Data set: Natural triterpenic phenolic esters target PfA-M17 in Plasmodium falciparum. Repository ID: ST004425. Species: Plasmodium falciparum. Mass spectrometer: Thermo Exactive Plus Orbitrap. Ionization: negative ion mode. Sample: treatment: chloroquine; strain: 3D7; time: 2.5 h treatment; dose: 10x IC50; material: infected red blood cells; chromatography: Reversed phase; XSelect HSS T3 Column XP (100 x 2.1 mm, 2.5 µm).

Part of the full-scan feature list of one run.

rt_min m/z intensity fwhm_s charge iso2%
21.13 457.364 7.6e5 9 1 -
21.13 387.322 4.7e5 6 - -
21.13 755.662 4.3e5 6 1 -
21.14 367.296 1.4e6 5 1 -
21.14 399.322 2.4e6 7 1 -
21.14 453.369 1.4e6 10 1 -
21.14 457.400 7.5e5 8 1 -
21.14 519.398 5.8e5 6 1 -
21.15 475.392 2.4e6 5 1 -
21.15 568.505 9.1e5 12 - -
21.15 359.291 6.1e5 9 1 -
21.15 474.395 5.7e5 6 - -
21.15 484.375 5.5e5 7 - -
21.15 380.280 5.3e5 6 1 -
21.15 324.254 5.3e5 6 - -
21.16 469.364 4.6e6 12 1 4
21.16 384.275 3.1e6 5 1 -
21.16 424.354 4.4e5 7 1 -
21.17 481.400 2.2e6 6 1 -
21.17 365.280 2.2e6 6 1 -
21.18 370.279 5.4e5 6 - -
21.19 445.320 9.1e5 14 1 26
21.19 409.343 6.6e5 14 1 -
21.19 461.315 5.9e5 7 1 -
21.19 430.328 5.6e5 7 - -
21.20 485.359 1.1e6 8 1 -
21.21 263.165 3.2e6 6 1 -
21.21 311.222 5.0e5 5 - -
21.22 486.390 1.0e6 30 1 -
21.23 376.262 2.3e6 5 1 -
21.23 430.280 2.0e6 6 1 -
21.23 443.385 1.5e6 6 1 -
21.23 334.240 1.3e6 5 1 -
21.23 401.337 9.3e5 8 - -
21.23 428.337 6.7e5 5 1 -
21.23 340.285 4.9e5 6 1 -
21.24 493.328 4.7e5 6 1 -
21.24 374.233 4.3e5 5 - -
21.26 433.308 1.0e6 6 1 -
21.27 443.304 1.3e6 6 1 31
21.27 399.359 1.2e6 6 1 -
21.27 495.380 4.7e5 9 1 -
21.28 393.312 8.3e5 8 1 -
21.30 368.280 7.1e5 12 - -
21.30 297.243 5.5e5 5 1 -
21.31 470.359 7.4e5 6 1 -
21.31 630.177 6.0e5 9 1 -
21.31 644.192 4.7e5 9 - -
21.31 465.333 3.0e6 6 1 -
21.31 319.227 2.8e6 8 1 -
21.31 672.187 9.0e5 10 1 -
21.31 790.125 5.7e5 12 1 -
21.31 337.205 5.5e5 5 - -
21.31 471.343 5.0e5 38 1 -
21.31 397.343 4.9e5 7 1 -
21.32 399.286 1.6e6 7 1 -
21.32 432.384 1.5e6 7 1 -
21.33 407.268 5.6e5 5 - -
21.34 404.305 1.5e6 5 - -
21.34 428.348 1.3e6 6 1 -
21.34 431.312 1.3e6 6 1 -
21.34 406.302 4.8e5 5 1 -
21.35 425.302 2.1e6 6 1 -
21.35 368.328 4.9e5 6 1 -
21.36 357.312 1.7e6 6 1 -
21.36 417.333 7.9e5 7 1 -
21.36 528.474 5.0e5 7 - -
21.37 441.333 1.3e6 8 - -
21.39 475.392 4.5e6 6 1 4
21.39 407.328 2.8e6 5 1 -
21.39 337.286 2.6e6 10 1 -
21.39 474.395 1.1e6 6 - -
21.39 519.398 8.6e5 7 1 -
21.39 373.262 7.6e5 6 1 -
21.39 339.199 6.4e5 10 1 -
21.39 439.353 5.7e5 6 1 -
21.39 306.243 5.1e5 5 - -
21.40 423.322 3.2e6 7 1 -
21.40 526.458 2.7e6 10 1 6
21.40 384.254 9.8e5 5 1 -
21.40 411.359 8.6e5 8 1 18
21.41 412.318 9.1e5 5 1 -
21.41 522.283 4.8e5 5 1 -
21.42 495.343 1.3e6 6 1 -
21.43 469.437 1.9e6 8 1 -
21.43 401.338 9.4e5 6 1 -
21.44 272.223 2.9e6 5 1 -
21.44 769.677 2.6e6 5 1 14
21.44 483.272 6.7e5 6 1 -
21.45 346.238 5.1e5 6 1 -
21.46 445.327 7.8e5 7 1 -
21.46 628.526 6.9e5 4 1 -
21.47 582.448 3.5e6 6 1 6
21.47 443.348 3.1e6 6 1 4
21.47 473.322 9.6e5 6 1 -
21.47 468.380 7.4e5 8 1 -
21.47 515.405 4.9e5 5 1 -
21.47 290.212 4.9e5 5 - -
21.47 283.264 4.5e6 11 1 -
21.47 401.302 3.2e6 8 1 -
21.47 418.291 1.2e6 6 1 -
21.47 353.281 1.1e6 6 1 19
21.47 639.567 6.6e5 4 1 -
21.47 836.543 5.8e5 76 - -
21.47 340.249 5.7e5 7 1 -
21.47 339.301 5.4e5 8 1 -
21.47 529.385 5.4e5 6 1 -
21.49 342.264 4.7e5 6 - -
21.51 783.693 4.6e6 4 1 13
21.51 386.291 5.4e5 7 1 -
21.52 442.364 4.3e5 7 1 -
21.53 383.291 6.9e5 8 1 -
21.53 484.411 5.0e5 7 1 -
21.54 532.418 1.0e6 6 - -
21.54 459.335 6.6e5 5 1 33
21.55 488.411 3.2e6 6 - -
21.55 855.786 2.9e6 4 1 15
21.55 503.423 6.9e5 6 1 -
21.56 254.249 4.7e6 6 1 -
21.56 533.414 2.0e6 7 1 6
21.58 427.407 4.9e5 5 - -
21.60 346.240 1.3e6 5 1 -
21.60 286.238 1.2e6 6 1 -
21.60 324.254 1.1e6 5 1 -
21.61 373.270 8.8e5 5 1 14
21.61 481.364 7.2e5 12 - -
21.61 522.283 5.8e5 6 1 -
21.61 492.405 5.6e5 7 1 -
21.62 338.270 1.1e6 6 1 -
21.62 266.212 5.9e5 7 1 -
21.64 354.265 6.0e5 10 1 -
21.64 379.296 5.8e5 7 1 -
21.65 459.307 4.9e5 6 1 -
21.66 475.392 3.6e6 5 1 4
21.66 519.399 9.1e5 5 1 -
21.66 474.396 9.1e5 5 - -
21.66 518.402 4.4e5 5 - -
21.67 455.421 1.1e6 5 1 -
21.67 435.322 7.3e5 6 1 -
21.67 445.328 5.0e5 6 - -
21.68 428.312 2.7e6 6 1 3
21.68 459.336 6.9e5 5 1 34
21.68 423.359 4.9e5 6 1 -
21.69 359.291 3.1e6 13 1 -
21.69 299.270 1.4e6 13 - -
21.69 272.223 1.1e6 5 1 -
21.69 468.333 6.2e5 7 1 -
21.71 421.307 6.4e5 7 1 -
21.75 281.248 3.4e6 8 1 -
21.75 385.343 2.1e6 5 1 -
21.75 427.317 4.8e5 17 1 -
21.77 469.401 6.5e5 6 1 -
21.77 500.278 6.2e5 5 1 -
21.78 382.296 6.1e5 6 1 -
21.79 385.307 9.0e5 6 1 -
21.81 521.396 1.1e6 6 1 -
21.81 484.375 8.3e5 7 1 -
21.84 485.359 1.9e6 6 1 4
21.84 334.239 1.3e6 6 1 -
21.85 434.290 1.1e6 7 1 -
21.86 406.344 9.9e5 9 1 -
21.86 455.349 7.9e5 7 1 -
21.88 455.385 1.7e6 26 1 4
21.88 373.307 5.0e5 6 1 -
21.88 411.323 3.6e6 6 1 3
21.88 471.380 2.1e6 7 1 -
21.88 395.364 7.2e5 7 1 -
21.88 339.301 5.7e5 8 1 -
21.89 447.335 9.5e5 8 1 27
21.89 384.254 6.8e5 5 1 -
21.92 488.411 3.6e6 6 - -
21.92 415.354 2.1e6 6 1 -
21.92 532.418 1.0e6 7 - -
21.92 317.212 7.4e5 25 1 -
21.92 498.354 5.4e5 7 1 -
21.92 387.323 4.9e5 9 - -
21.92 428.385 4.4e5 2 - -
21.92 509.393 4.4e5 7 1 -
21.93 855.786 2.8e6 4 1 16
21.93 533.414 1.9e6 6 1 5
21.93 503.423 5.9e5 6 1 -
21.94 463.367 4.5e5 6 1 35
21.95 783.693 1.1e6 5 1 12
21.95 765.682 9.3e5 5 1 11
21.95 337.286 6.6e5 6 1 -
21.96 400.306 3.3e6 6 1 3
21.97 443.348 5.1e5 7 1 -
21.98 391.273 3.0e6 5 1 32
21.99 449.338 1.3e6 5 1 -
21.99 429.332 5.9e5 7 1 -
21.99 455.421 4.4e5 5 1 -
22.01 483.380 1.0e6 6 1 -
22.01 370.260 6.9e5 5 1 -
22.03 497.396 6.3e5 7 1 -
22.05 395.291 5.0e5 7 1 -
22.05 482.396 4.4e5 7 1 -
22.06 492.405 9.8e5 10 1 -
22.06 466.365 7.9e5 6 1 -
22.06 568.505 6.5e5 16 1 -
22.08 286.238 4.3e5 7 1 -
22.09 354.265 7.9e5 6 1 -
22.09 434.291 7.3e5 6 1 -
22.10 457.401 1.2e6 6 1 -
22.10 386.270 9.0e5 5 1 -
22.13 526.458 1.6e6 7 1 5
22.13 357.312 6.4e5 12 1 -
22.14 387.323 7.8e5 13 - -
22.17 441.370 1.2e6 9 1 -
22.17 417.325 5.4e5 8 1 29
22.17 381.349 4.4e5 7 1 -
22.19 469.437 6.4e5 6 1 -
22.21 599.320 8.2e5 6 1 -
22.24 326.270 8.8e5 6 1 -
22.28 438.359 6.6e5 8 1 -
22.28 395.364 4.8e5 7 - -
22.31 524.299 5.6e5 6 1 -
22.32 400.306 2.2e6 6 1 3
22.32 424.262 9.4e5 5 1 33
22.32 388.286 7.2e5 6 1 -
22.33 447.336 2.4e6 7 1 28
22.33 457.401 2.1e6 7 1 4
22.33 511.304 1.4e6 6 1 -
22.34 747.518 8.4e5 19 1 10
22.35 337.286 1.0e6 6 1 -
22.36 469.400 4.6e5 8 1 -
22.37 401.337 5.0e5 7 1 -
22.38 372.304 2.3e6 12 1 33
22.38 372.254 6.0e5 6 1 -
22.39 385.344 4.8e5 7 1 -
22.40 432.384 7.3e5 9 1 -
22.41 528.474 6.0e5 8 1 -
22.41 445.320 5.5e5 6 1 24
22.42 469.364 2.1e6 6 1 4
22.43 466.365 6.2e5 6 1 -
